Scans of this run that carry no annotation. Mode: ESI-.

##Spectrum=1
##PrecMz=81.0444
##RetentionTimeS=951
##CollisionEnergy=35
(64.0180 432);
(65.0133 1776);
(78.9578 98);
(81.0445 10000)

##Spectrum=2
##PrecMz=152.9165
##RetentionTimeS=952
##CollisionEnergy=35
(74.9925 150);
(78.9578 1067);
(134.9594 94);
(152.9166 10000)

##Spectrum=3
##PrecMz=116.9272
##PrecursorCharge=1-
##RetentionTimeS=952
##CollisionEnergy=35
(59.0125 59);
(73.0283 489);
(76.9901 55);
(90.0085 447);
(99.9245 1733);
(100.9245 53);
(116.9273 10000)

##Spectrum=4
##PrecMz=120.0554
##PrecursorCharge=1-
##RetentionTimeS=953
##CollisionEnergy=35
(61.9871 168);
(65.0133 289);
(79.0288 333);
(83.0250 116);
(93.0081 166);
(93.0332 124);
(93.0445 139);
(94.9918 217);
(105.0320 136);
(111.9366 145);
(120.0555 10000)

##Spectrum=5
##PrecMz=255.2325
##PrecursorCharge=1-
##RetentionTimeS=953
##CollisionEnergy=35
(74.9925 143);
(78.9577 87);
(118.9409 53);
(136.9390 112);
(138.9369 62);
(148.9606 66);
(172.9760 55);
(214.9315 55);
(216.8450 302);
(228.9328 63);
(241.9228 96);
(255.2327 10000)

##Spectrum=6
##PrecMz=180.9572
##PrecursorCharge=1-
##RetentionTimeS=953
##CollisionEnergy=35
(74.9926 10000);
(82.0397 293);
(93.0333 356);
(140.9647 3730);
(158.9751 818);
(166.2027 254);
(180.9565 280)

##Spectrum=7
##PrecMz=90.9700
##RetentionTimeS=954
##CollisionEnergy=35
(50.0024 275);
(62.9531 64);
(63.9747 75);
(74.9895 919);
(90.9701 10000)

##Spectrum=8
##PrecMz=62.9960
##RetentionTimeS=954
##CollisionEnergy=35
(62.9961 10000)

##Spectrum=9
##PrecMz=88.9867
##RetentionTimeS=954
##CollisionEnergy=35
(58.8986 802);
(59.0127 1276);
(60.9056 734);
(60.9919 10000);
(88.9867 6273)

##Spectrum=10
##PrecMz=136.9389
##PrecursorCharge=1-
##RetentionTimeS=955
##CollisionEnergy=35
(78.9578 609);
(93.0333 61);
(136.9390 10000)

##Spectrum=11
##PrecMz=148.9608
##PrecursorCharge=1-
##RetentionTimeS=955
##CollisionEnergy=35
(55.0542 76);
(63.8970 81);
(65.0134 82);
(65.9973 141);
(74.9926 5654);
(75.9933 144);
(88.0710 69);
(90.9701 130);
(106.0399 411);
(107.0235 72);
(122.0348 70);
(128.8354 72);
(148.9609 10000)

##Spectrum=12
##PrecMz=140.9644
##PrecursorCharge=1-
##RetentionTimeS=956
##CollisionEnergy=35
(63.9612 550);
(74.9926 10000);
(75.9934 190);
(83.0040 101);
(114.0411 102);
(140.9644 242)

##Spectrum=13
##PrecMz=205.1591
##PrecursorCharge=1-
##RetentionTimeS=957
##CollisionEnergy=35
(74.9926 374);
(120.0552 69);
(136.0507 74);
(148.9611 65);
(205.1592 10000)

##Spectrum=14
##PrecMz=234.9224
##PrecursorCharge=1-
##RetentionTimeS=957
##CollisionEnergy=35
(52.0403 305);
(58.9423 257);
(67.9072 260);
(74.9926 827);
(83.9441 283);
(136.9389 2642);
(146.0464 295);
(177.0912 2272);
(181.0512 288);
(190.0988 634);
(194.9299 6631);
(194.9393 982);
(194.9693 321);
(207.1387 444);
(217.0865 331);
(218.0944 1293);
(220.0966 662);
(220.1459 870);
(221.9313 420);
(234.9226 10000)

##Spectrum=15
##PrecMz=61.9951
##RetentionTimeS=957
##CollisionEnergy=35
(61.9871 10000);
(61.9951 2874)

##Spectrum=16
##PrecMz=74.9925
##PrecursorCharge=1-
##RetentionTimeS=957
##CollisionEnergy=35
(74.9925 10000)

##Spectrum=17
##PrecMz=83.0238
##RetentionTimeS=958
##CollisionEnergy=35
(56.0004 58);
(65.0133 109);
(65.9971 53);
(66.9579 59);
(83.0238 10000)

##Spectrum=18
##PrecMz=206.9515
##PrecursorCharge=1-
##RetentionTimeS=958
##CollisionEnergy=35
(74.9925 137);
(126.9038 50);
(132.9832 743);
(140.9640 50);
(148.9610 56);
(158.9506 60);
(206.9518 10000)

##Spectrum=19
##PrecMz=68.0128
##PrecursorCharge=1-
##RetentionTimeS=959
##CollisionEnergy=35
(50.0024 4038);
(65.9973 382);
(68.0129 10000)

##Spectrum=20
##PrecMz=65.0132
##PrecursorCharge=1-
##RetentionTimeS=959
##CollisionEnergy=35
(64.0054 231);
(65.0133 10000)

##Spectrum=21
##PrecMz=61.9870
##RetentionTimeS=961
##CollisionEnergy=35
(60.9919 54);
(61.9871 10000);
(61.9951 2922)

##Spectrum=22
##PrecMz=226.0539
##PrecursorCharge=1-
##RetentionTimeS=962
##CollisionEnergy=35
(57.0334 9277);
(63.9612 332);
(74.9926 837);
(92.0493 809);
(93.0333 463);
(105.9653 191);
(141.0005 2505);
(152.9167 678);
(156.0116 10000);
(196.2009 179);
(216.1246 201);
(224.2077 181);
(226.0539 5273)

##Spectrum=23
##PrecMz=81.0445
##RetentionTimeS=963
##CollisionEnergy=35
(63.9610 169);
(64.0181 479);
(65.0132 1786);
(78.9577 99);
(81.0445 10000)

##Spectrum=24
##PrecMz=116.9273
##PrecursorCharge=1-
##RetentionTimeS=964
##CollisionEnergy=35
(59.0126 75);
(73.0282 500);
(90.0084 459);
(99.9245 2012);
(116.9273 10000)

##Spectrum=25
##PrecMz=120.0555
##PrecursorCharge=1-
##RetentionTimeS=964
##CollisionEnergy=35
(61.9871 158);
(65.0132 355);
(68.9520 128);
(79.0288 423);
(81.0655 133);
(94.9917 193);
(105.0322 175);
(120.0555 10000)

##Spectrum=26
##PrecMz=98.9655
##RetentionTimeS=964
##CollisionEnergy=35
(80.9620 757);
(81.9519 2050);
(98.9629 10000)

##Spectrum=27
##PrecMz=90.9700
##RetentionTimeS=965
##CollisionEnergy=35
(50.0024 276);
(51.0725 65);
(72.0893 71);
(74.9895 836);
(83.0990 80);
(90.9701 10000)

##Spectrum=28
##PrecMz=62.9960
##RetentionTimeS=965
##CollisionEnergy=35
(62.9961 10000)

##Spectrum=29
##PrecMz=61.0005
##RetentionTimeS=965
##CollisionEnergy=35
(60.9918 10000)

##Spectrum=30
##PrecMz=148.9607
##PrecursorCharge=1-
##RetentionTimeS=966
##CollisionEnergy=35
(65.0133 69);
(65.9972 89);
(69.8961 58);
(72.8753 67);
(72.9306 71);
(74.9925 5718);
(75.9933 150);
(81.0446 76);
(90.9700 88);
(105.0154 61);
(106.0398 136);
(122.0350 81);
(137.9959 63);
(148.9608 10000)

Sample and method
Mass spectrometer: Q Exactive
Preparation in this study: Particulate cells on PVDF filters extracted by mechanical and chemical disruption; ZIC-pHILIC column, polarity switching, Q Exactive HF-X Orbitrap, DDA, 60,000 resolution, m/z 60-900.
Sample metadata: method: HILIC negative mode DDA; treatment: 13C7,15N-labelled homarine; material: marine particulate matter on filter; dose: 90 nM; time: 96 hours; setting: Puget Sound seawater, 8 m depth, summer; latitude and longitude as deposited: 48.15 N, 123.01 W
Title: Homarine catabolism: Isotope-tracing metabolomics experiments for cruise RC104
